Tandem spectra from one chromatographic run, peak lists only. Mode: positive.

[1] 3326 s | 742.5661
strong (>30%): 184.053 682.651
medium (5-30%): 185.093 682.003 684.587 502.372 481.351

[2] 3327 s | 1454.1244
strong (>30%): 719.650 718.606 735.629 734.652
medium (5-30%): 720.743 733.707 749.608 918.692 748.617 732.621

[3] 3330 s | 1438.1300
strong (>30%): 719.601 718.603
medium (5-30%): 720.597 733.643 732.619 902.766 734.667
weak (<5%): 1378.181 901.690

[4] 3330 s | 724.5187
strong (>30%): 361.269 364.257 266.281
medium (5-30%): 203.177 119.084 129.053 133.099 95.084 91.053 121.100

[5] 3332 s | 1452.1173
strong (>30%): 718.590 734.626
medium (5-30%): 732.650 748.630 917.750 1393.116

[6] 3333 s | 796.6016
strong (>30%): 183.997
medium (5-30%): 184.982 753.496 186.059 655.556

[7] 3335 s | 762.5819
strong (>30%): 184.016
medium (5-30%): 185.029 186.019

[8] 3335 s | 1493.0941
strong (>30%): 760.624 734.629
medium (5-30%): 774.734 748.609 917.665 943.701
weak (<5%): 1435.132

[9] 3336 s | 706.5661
strong (>30%): 266.254
medium (5-30%): 268.253 267.277 663.644 420.342 583.636 180.937
weak (<5%): 664.659

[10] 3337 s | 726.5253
strong (>30%): 362.272 363.275 267.284 361.269 365.260 119.084 129.053 266.280
medium (5-30%): 95.084 366.262

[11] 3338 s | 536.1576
strong (>30%): 299.058 281.048 149.043 344.972
medium (5-30%): 221.082 167.053 326.962 359.024 415.032 225.040

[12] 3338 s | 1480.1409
strong (>30%): 719.641 718.667 761.660 760.672 745.660 744.679
medium (5-30%): 735.650 734.647 720.645 775.692

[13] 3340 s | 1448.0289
strong (>30%): 724.580 744.745 704.711
medium (5-30%): 718.673 946.821 706.624 758.740 927.802 733.020 364.244

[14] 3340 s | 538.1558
strong (>30%): 149.043 301.055 283.044 299.057 281.047 417.029 346.969 282.047 300.058
medium (5-30%): 151.039

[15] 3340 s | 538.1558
strong (>30%): 521.190 505.177
medium (5-30%): 283.067 281.085
weak (<5%): 282.049 520.264

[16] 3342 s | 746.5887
strong (>30%): 184.082 703.466
medium (5-30%): 185.074 605.573
weak (<5%): 746.589

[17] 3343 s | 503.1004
strong (>30%): 149.043 299.058 281.047 344.972
medium (5-30%): 415.031 221.081 359.023 167.053 326.961 341.013

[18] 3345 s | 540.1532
strong (>30%): 301.055 283.044 419.027 149.043 151.039 303.052 285.042
medium (5-30%): 284.045 302.055 299.057

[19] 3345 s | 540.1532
strong (>30%): 523.152 507.112
medium (5-30%): 283.006 285.141 284.114

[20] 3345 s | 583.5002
strong (>30%): 279.264 95.084 93.069 121.099
medium (5-30%): 583.498 97.063 135.115 109.100 107.084 119.084

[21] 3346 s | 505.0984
strong (>30%): 283.016 281.041 417.106 282.053
medium (5-30%): 221.086 343.013 416.107 341.141 223.102 415.084

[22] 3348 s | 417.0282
strong (>30%): 346.969 328.958
medium (5-30%): 344.972 345.971 347.969 417.032 326.965 329.961
weak (<5%): 285.047

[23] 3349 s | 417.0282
strong (>30%): 328.992
medium (5-30%): 400.408
weak (<5%): 327.086

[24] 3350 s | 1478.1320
strong (>30%): 718.632 760.623
medium (5-30%): 744.635 774.727 943.689 732.658 734.604 1419.249 717.844

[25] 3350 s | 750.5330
strong (>30%): 387.285 361.270
medium (5-30%): 364.257 390.272 119.084 266.281 95.084 93.069 91.053 133.100

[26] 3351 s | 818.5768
strong (>30%): 184.020 759.624
medium (5-30%): 552.509 758.696 678.551

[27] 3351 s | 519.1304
strong (>30%): 299.057 281.047 149.043 344.972
medium (5-30%): 167.053 341.014 326.957 415.027 147.064 221.082

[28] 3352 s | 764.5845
strong (>30%): 184.071 186.075 185.074
medium (5-30%): 187.078

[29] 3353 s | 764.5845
strong (>30%): 183.953 185.990 185.058
medium (5-30%): 187.006 705.554 721.476

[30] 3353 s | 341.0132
strong (>30%): 341.013 324.982
weak (<5%): 325.982

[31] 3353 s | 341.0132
strong (>30%): 325.045
medium (5-30%): 326.066 73.095 327.028
weak (<5%): 205.236

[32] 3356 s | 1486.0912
strong (>30%): 718.673 768.620 761.693 760.986 762.721 794.723 744.753
medium (5-30%): 756.760 692.799 706.766

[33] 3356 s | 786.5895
strong (>30%): 184.052 727.799
medium (5-30%): 663.611 601.538 768.412

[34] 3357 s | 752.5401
strong (>30%): 388.288 389.290 387.284 362.272
medium (5-30%): 95.084 119.084 93.069 365.260 363.275 361.269

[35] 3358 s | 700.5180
strong (>30%): 337.269
medium (5-30%): 364.257 311.254 266.281
weak (<5%): 95.084

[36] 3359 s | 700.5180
strong (>30%): 364.261 337.302
medium (5-30%): 682.557 390.269

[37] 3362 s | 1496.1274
strong (>30%): 761.642 735.575 734.727 760.650
medium (5-30%): 762.741 774.706 736.738 749.727 748.538 884.689

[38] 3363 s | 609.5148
strong (>30%): 279.265 95.084 121.099 93.069 609.513 109.100 97.064 135.115 107.084 91.053

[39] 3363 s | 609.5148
strong (>30%): 279.304 305.337 591.556
medium (5-30%): 287.252 517.615 535.591 311.150 293.325 271.291 175.181

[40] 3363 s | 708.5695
strong (>30%): 184.071
medium (5-30%): 185.074 186.075
weak (<5%): 266.281 124.998 267.284

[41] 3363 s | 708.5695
strong (>30%): 584.622 562.680 708.563
medium (5-30%): 184.037 184.992 583.535 268.294 305.365 664.693 577.686

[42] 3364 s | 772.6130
strong (>30%): 729.536 184.087
medium (5-30%): 631.684 649.677 386.328 412.305 185.051 481.299

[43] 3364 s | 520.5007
strong (>30%): 265.268 264.265
medium (5-30%): 282.275 283.279 253.269 252.265

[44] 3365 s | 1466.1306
strong (>30%): 706.554 760.581
medium (5-30%): 774.632 943.717 720.688

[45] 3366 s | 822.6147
strong (>30%): 184.047 639.499
medium (5-30%): 185.101 763.549
weak (<5%): 764.530

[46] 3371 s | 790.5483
strong (>30%): 184.071
medium (5-30%): 185.074 186.075 731.488 146.979 607.495 187.078 585.514

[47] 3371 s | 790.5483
strong (>30%): 731.555
medium (5-30%): 605.787 607.672 649.686

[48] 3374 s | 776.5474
strong (>30%): 387.284 184.071
medium (5-30%): 390.272 292.296 95.084 121.100 93.069 91.053 119.084 133.099

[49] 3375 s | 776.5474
strong (>30%): 390.266 387.280
medium (5-30%): 758.586 635.583
weak (<5%): 184.070

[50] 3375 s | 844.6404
strong (>30%): 785.670
medium (5-30%): 784.897 809.124 184.140 624.650

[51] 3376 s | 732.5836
strong (>30%): 608.697 732.587 608.028 609.652
medium (5-30%): 184.127 585.638 587.586 586.573 676.287 266.144

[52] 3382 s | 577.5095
strong (>30%): 95.084 109.100 97.100 121.099 135.115
medium (5-30%): 123.115 93.069 107.084 149.130 111.115

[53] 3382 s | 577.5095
strong (>30%): 265.228
medium (5-30%): 239.281 237.177 247.250 135.114 165.171 151.182 266.251 521.770 503.707

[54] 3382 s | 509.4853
strong (>30%): 509.487 95.084 109.100 211.202
medium (5-30%): 97.100 269.244 123.115 137.130 104.105 111.116

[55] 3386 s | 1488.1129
strong (>30%): 744.701 523.638 718.976 733.806
medium (5-30%): 770.751 758.649 1136.214 697.659 978.947 796.497

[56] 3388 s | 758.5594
strong (>30%): 292.274 634.572
medium (5-30%): 293.333 184.151 446.297 612.370
weak (<5%): 605.464 495.474

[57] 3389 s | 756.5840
strong (>30%): 633.687
medium (5-30%): 611.538 632.605 713.894 697.632 184.064 631.700 429.357 490.416
weak (<5%): 738.539

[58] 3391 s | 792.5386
strong (>30%): 651.548 733.645
medium (5-30%): 184.083

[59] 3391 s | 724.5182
strong (>30%): 361.270 364.257
medium (5-30%): 266.281 203.177 119.084 133.100 129.053 95.084 105.069 91.053

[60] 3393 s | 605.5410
strong (>30%): 605.542 95.084 109.100 97.100 121.100 135.115
medium (5-30%): 123.115 265.249 111.115 549.305

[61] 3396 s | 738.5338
strong (>30%): 280.296 119.084 361.269 95.084 378.272 91.053 93.069 129.053 184.071 105.069

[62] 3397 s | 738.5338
strong (>30%): 390.322 706.560
medium (5-30%): 576.701 731.324 184.088

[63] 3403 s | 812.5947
strong (>30%): 183.979
medium (5-30%): 184.974 753.454 207.970 725.602 186.003 714.628 752.581
weak (<5%): 629.536 803.460

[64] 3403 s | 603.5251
strong (>30%): 603.527 95.084 135.115 121.100 109.100 265.249 97.100 149.131
medium (5-30%): 247.239 111.116

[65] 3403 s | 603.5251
strong (>30%): 265.231
medium (5-30%): 321.268 529.568 247.208 135.076 149.091
weak (<5%): 547.522 165.112 163.080

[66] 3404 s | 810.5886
strong (>30%): 184.036 751.642
medium (5-30%): 627.645 750.582 490.481

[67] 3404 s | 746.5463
strong (>30%): 605.601 184.011
medium (5-30%): 604.658 185.031 603.540

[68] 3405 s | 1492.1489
strong (>30%): 732.742 760.652
medium (5-30%): 706.693 786.595 774.689 943.666 746.721 732.028 730.683 761.749

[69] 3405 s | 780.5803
strong (>30%): 183.987
medium (5-30%): 638.648 721.812 578.886
weak (<5%): 314.680

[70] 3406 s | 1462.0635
strong (>30%): 718.587 744.631 692.698 743.829 732.658 770.843
medium (5-30%): 719.499 769.663 693.730 603.525

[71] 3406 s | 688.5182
strong (>30%): 325.269 339.285
medium (5-30%): 364.256 266.280 311.254 135.115 121.100 95.084 97.100
weak (<5%): 350.241

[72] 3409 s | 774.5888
strong (>30%): 183.988 731.650
medium (5-30%): 650.485 649.574 388.272 510.346 387.324 490.218 732.490
weak (<5%): 561.897

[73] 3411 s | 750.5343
strong (>30%): 387.285 184.071
medium (5-30%): 364.257 359.254 266.281 119.084 93.069 91.053 95.084 131.084

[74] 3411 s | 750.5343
strong (>30%): 364.265 392.318 387.302
medium (5-30%): 732.618 390.278 359.277 361.336
weak (<5%): 609.599

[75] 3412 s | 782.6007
strong (>30%): 723.637
medium (5-30%): 599.689 184.135

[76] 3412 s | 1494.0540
strong (>30%): 734.574 760.611 733.629 761.648 732.601 762.649
medium (5-30%): 735.568 775.630 707.638 748.661

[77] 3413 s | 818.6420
strong (>30%): 184.063 759.579
medium (5-30%): 552.435 800.715 760.781 720.623 677.713 454.226

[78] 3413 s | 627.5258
strong (>30%): 341.301 95.084 627.525
medium (5-30%): 119.084 203.176 109.100 133.099 91.053 105.069 97.100

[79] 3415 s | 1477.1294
strong (>30%): 718.696 760.742 732.762 692.705 744.713
medium (5-30%): 745.646 786.745 733.784 774.657 746.731

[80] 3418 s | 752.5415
strong (>30%): 388.288 389.291 387.285 363.284
medium (5-30%): 365.260 266.280 95.084 184.070 267.284 364.257

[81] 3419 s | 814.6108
strong (>30%): 184.025
medium (5-30%): 185.022 755.566 673.615 186.076 629.647 771.545 508.501
weak (<5%): 691.637

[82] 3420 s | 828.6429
strong (>30%): 769.677
medium (5-30%): 184.206 490.305 687.673 489.293 606.698 705.704
weak (<5%): 526.506 588.776

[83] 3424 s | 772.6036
strong (>30%): 184.022 729.543
medium (5-30%): 184.987 631.636 185.998

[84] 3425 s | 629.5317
strong (>30%): 342.288 343.290 341.297
weak (<5%): 270.209

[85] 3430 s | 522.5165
strong (>30%): 522.516
medium (5-30%): 256.260 284.291 266.281
weak (<5%): 504.507 95.084 109.100 97.100 123.115

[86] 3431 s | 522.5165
strong (>30%): 504.357
medium (5-30%): 184.021 256.176

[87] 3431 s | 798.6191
strong (>30%): 184.008 185.038
medium (5-30%): 755.557 739.640 186.113 657.699

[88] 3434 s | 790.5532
strong (>30%): 747.560 649.557 605.610
medium (5-30%): 731.524 183.964 667.577

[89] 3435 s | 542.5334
strong (>30%): 524.523
medium (5-30%): 285.294 267.284 286.298 284.291 257.263 266.281 268.287 506.512 256.259

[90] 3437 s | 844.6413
strong (>30%): 785.662
medium (5-30%): 784.910 184.123 703.627 661.709
weak (<5%): 639.616 504.340

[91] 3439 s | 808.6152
strong (>30%): 749.544
medium (5-30%): 625.618 183.993

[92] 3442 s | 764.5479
strong (>30%): 184.071 387.284
medium (5-30%): 185.074 378.272 361.269 186.075 280.296 404.287 119.084 95.084

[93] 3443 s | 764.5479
strong (>30%): 373.151 378.384 500.299 404.344 666.492 682.684 183.967 649.581 236.114 705.520

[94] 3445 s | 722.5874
strong (>30%): 184.175 185.139
medium (5-30%): 599.567 598.475 186.089 575.694 576.628 703.799 597.649 321.130

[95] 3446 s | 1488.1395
strong (>30%): 744.648 770.664 718.649
medium (5-30%): 758.684 927.752 768.655 1429.270 784.743 769.669
weak (<5%): 732.790

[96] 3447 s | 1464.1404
strong (>30%): 744.662 720.670 745.677 719.683 718.659
medium (5-30%): 758.682 746.673 927.736 759.721 733.656

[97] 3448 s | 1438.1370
strong (>30%): 720.614 718.614 719.603
medium (5-30%): 732.623 734.653 901.642 1379.162 733.657 903.722

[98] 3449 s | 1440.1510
strong (>30%): 720.657 721.627
medium (5-30%): 719.699 718.680 734.672 903.737 722.626
weak (<5%): 735.678 733.677

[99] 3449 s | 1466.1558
strong (>30%): 721.629 720.666 745.652 744.667 746.633
medium (5-30%): 722.639 759.648 735.691 734.726 928.722

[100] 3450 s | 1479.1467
strong (>30%): 720.630 760.623 759.658 758.671 719.613 761.648
medium (5-30%): 721.657 718.641 734.667 735.632

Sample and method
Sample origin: Homo sapiens
MS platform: LTQ Orbitrap Velos
Time: 7 h
Treatment: pandemic H1N1 influenza virus (Cal04)
Material: cultured lung cells, lipid extract
Method: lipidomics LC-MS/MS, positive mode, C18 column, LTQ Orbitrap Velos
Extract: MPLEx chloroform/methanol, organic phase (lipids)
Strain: Calu-3
Study: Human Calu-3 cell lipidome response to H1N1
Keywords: omics, lipidomics, H7N9
Accession: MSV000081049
